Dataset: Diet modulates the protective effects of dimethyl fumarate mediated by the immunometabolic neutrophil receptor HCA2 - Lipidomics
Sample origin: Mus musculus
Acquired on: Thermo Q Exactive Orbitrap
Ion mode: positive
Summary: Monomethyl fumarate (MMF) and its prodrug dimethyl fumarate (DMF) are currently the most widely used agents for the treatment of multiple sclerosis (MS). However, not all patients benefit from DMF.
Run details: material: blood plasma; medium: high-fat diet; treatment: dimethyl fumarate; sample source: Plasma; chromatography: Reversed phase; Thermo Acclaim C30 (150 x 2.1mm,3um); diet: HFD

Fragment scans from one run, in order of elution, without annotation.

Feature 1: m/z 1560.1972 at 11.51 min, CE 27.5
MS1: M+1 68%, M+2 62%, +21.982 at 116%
184.074;100, 146.982;19, 625.521;14, 1118.972;12, 559.780;10, 260.375;10, 226.609;8, 122.748;7, 147.430;7, 131.488;6, 112.166;5

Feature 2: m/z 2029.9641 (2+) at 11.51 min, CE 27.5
808.584;100, 625.521;62, 749.511;47, 626.522;28, 809.599;25, 3395.286;23, 952.674;17

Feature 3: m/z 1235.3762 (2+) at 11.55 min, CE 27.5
808.586;100, 625.519;98, 749.511;81, 809.589;45, 626.523;37, 750.514;32, 603.539;24, 604.541;11, 2334.122;7, 1592.398;6, 497.022;6, 263.654;4

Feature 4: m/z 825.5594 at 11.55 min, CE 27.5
184.074;100, 185.078;12, 86.097;5, 162.956;5

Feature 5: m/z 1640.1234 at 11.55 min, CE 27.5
625.519;100, 146.982;66, 749.509;46, 808.591;41, 603.537;37, 809.587;25, 690.446;21, 626.527;17, 299.929;15, 184.075;15, 240.898;14, 250.766;12, 182.650;11, 134.072;10

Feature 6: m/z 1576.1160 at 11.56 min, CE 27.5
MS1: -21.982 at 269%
184.074;100, 625.519;42, 749.515;23, 146.982;20, 808.589;17, 603.537;15, 185.077;15, 266.021;7, 672.945;7, 830.620;7, 767.055;6, 316.828;5, 301.033;5, 245.544;5, 182.937;4, 192.949;4, 193.494;4

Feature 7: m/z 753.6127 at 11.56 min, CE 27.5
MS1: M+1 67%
184.074;100, 91.950;15

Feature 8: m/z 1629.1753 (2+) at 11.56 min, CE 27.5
808.588;100, 625.520;99, 749.515;79, 809.592;53, 626.522;33, 750.519;29, 810.590;19, 2700.363;18, 832.588;17, 566.206;16, 973.458;16, 443.498;12, 231.109;10

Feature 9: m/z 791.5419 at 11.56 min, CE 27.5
184.074;100, 185.077;22, 186.078;17, 650.525;13, 164.009;13, 91.952;12, 120.967;7, 187.082;6

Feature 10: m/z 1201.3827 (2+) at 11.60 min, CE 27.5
625.519;100, 808.585;79, 749.512;66, 626.523;31, 809.584;28, 750.514;23, 603.539;21, 604.540;7, 2320.871;5, 198.089;4

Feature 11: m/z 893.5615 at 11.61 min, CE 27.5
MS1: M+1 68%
146.983;100, 625.517;97, 749.511;46, 86.097;43, 710.574;40, 808.578;39, 91.953;31, 603.535;31, 799.557;13, 403.114;12, 501.720;11, 495.364;10, 510.269;10, 380.049;10, 157.985;9, 187.232;9

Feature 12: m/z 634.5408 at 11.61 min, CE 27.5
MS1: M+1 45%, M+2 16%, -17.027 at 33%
91.948;100, 91.954;74, 538.365;48, 124.121;38, 184.074;34, 130.112;31

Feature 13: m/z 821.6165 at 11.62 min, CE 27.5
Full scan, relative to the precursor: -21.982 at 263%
184.074;100, 91.949;16, 146.983;10, 185.078;8, 86.097;7, 91.956;5, 104.107;4, 777.084;4

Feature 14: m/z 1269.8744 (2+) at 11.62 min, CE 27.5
808.582;100, 625.519;62, 749.513;51, 809.587;32, 626.519;23, 1059.079;23, 736.786;22, 615.336;20, 589.597;18, 295.691;15, 290.946;14

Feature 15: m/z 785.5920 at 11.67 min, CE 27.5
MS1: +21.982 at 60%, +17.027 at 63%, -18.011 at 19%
184.074;100, 91.948;5, 185.077;4

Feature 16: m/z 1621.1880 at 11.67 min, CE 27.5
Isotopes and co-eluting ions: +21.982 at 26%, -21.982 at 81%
184.074;100, 146.982;49, 625.518;26, 651.535;23, 749.513;21, 675.537;19, 652.535;15, 626.522;14, 808.590;11, 676.539;11, 1271.871;11, 1176.938;10, 799.528;9, 938.962;9, 919.439;9, 960.764;8, 214.991;8, 368.485;7

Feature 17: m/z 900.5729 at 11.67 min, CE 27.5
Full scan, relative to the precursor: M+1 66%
649.521;100, 146.982;66, 91.950;60, 773.510;38, 86.097;25, 91.955;22, 302.324;22, 80.057;21, 71.073;20, 71.059;16

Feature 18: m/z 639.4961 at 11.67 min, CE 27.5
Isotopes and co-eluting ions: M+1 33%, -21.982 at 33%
91.952;100, 639.499;67, 598.206;29, 554.192;23, 428.317;22, 80.112;21, 59.072;21

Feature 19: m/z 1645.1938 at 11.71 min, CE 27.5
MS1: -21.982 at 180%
675.534;100, 625.517;73, 146.982;67, 676.539;58, 799.528;39, 749.512;35, 184.074;30, 808.582;28, 800.535;24, 626.525;24, 858.597;22, 750.521;21, 603.539;18, 809.589;15, 859.603;14, 653.557;12, 198.089;11, 604.542;10

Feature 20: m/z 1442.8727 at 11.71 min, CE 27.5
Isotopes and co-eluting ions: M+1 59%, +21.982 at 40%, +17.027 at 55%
204.087;100, 186.077;59, 250.253;53, 138.056;28, 126.056;23, 264.269;20, 144.066;18, 590.588;17, 290.088;12, 357.343;9, 241.091;9, 347.708;9

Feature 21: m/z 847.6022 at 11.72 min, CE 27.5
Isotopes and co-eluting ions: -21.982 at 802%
184.074;100, 664.538;16, 146.982;13, 86.097;12, 185.077;11, 91.948;9, 91.955;8

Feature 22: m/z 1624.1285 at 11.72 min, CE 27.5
184.074;100, 675.535;8, 185.078;7

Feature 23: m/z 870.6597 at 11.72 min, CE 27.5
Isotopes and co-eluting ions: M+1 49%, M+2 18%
184.074;100, 91.954;8, 86.097;6, 687.535;5, 146.983;5

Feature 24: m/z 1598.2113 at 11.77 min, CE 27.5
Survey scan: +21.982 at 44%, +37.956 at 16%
184.074;100, 185.078;6

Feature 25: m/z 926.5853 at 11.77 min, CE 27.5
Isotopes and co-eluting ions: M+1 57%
675.534;100, 146.982;39, 799.527;32, 86.097;26, 858.602;13, 91.953;10, 653.553;9, 75.059;6

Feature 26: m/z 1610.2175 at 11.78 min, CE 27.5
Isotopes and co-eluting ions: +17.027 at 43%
184.074;100, 675.534;5, 651.538;5, 146.982;4

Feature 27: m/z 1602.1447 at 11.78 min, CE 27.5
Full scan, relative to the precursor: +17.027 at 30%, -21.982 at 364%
675.535;100, 676.538;96, 799.527;58, 184.074;58, 146.982;30, 800.534;28, 858.606;25, 859.606;20, 653.552;15, 1519.262;12, 553.190;8, 306.887;7, 252.188;6, 218.681;6, 181.475;5, 147.092;5, 138.523;5, 134.294;4

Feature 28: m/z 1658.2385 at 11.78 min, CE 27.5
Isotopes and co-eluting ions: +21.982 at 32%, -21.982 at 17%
184.074;100, 675.536;31, 146.982;22, 676.535;18, 799.524;18, 651.535;16, 858.605;9, 800.535;8, 775.529;7, 625.523;7, 834.605;7, 653.550;5, 652.535;5, 198.090;5, 859.601;4

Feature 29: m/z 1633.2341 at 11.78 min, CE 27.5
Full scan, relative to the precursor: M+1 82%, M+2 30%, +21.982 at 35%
184.074;100, 146.982;11, 675.538;10, 676.539;10, 651.539;6, 799.531;5, 613.526;5, 185.077;5, 858.605;4

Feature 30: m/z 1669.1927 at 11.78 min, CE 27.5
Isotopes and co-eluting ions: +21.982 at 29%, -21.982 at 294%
675.532;100, 146.983;53, 799.531;47, 676.540;34, 649.522;31, 651.536;30, 858.607;29, 800.533;20, 1462.518;18, 653.551;18, 677.551;16, 721.931;16, 742.782;13, 673.859;13, 604.293;13, 524.203;13, 182.608;9, 118.104;6
